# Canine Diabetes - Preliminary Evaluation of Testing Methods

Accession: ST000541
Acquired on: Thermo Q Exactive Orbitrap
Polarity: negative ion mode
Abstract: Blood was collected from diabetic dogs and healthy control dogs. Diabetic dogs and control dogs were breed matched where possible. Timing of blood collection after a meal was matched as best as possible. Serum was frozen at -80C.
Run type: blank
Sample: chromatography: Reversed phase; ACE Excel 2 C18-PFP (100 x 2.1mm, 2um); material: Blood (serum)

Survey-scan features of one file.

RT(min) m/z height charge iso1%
10.88 276.1449 2.1e5 1 12
10.88 461.2870 2.0e5 1 24
10.88 428.0849 1.2e5 1 17
10.88 157.0640 1.2e5 - -
10.88 266.1164 1.0e5 - -
10.88 551.2561 5.7e4 1 42
10.88 545.2387 5.0e4 - -
10.88 378.0695 3.7e4 - -
10.88 84.0811 8.5e4 - -
10.88 328.1159 7.3e4 - -
10.88 156.2699 6.3e4 - -
10.88 431.2282 5.3e4 1 16
10.88 356.0128 5.0e4 - -
10.88 350.0688 4.5e4 - -
10.88 268.1132 4.0e4 - -
10.88 155.8663 3.7e4 - -
10.88 358.0098 3.2e4 - -
10.88 336.0830 3.2e4 - -
10.89 489.1037 4.4e4 1 32
10.90 94.9805 3.3e4 - -
10.90 187.1339 1.6e5 1 11
10.91 182.8966 3.8e4 - -
10.93 309.1707 9.0e4 1 20
10.93 297.0467 5.6e4 1 24
10.93 351.0342 3.8e4 1 30
10.94 170.9442 8.1e4 - -
10.95 365.2098 2.0e5 1 19
10.95 129.9758 1.9e5 - -
10.95 459.1915 6.9e4 1 25
10.95 387.1918 6.4e4 1 22
10.95 465.2080 6.0e4 1 22
10.95 94.9247 4.3e4 - -
10.95 119.9470 1.5e5 - -
10.95 91.0262 3.3e4 - -
10.97 162.0196 7.1e4 - -
10.97 301.1658 4.7e4 - -
10.97 203.1289 4.5e4 - -
10.97 194.0458 4.9e4 - -
10.98 333.1455 1.5e5 1 17
10.99 251.1264 5.6e4 - -
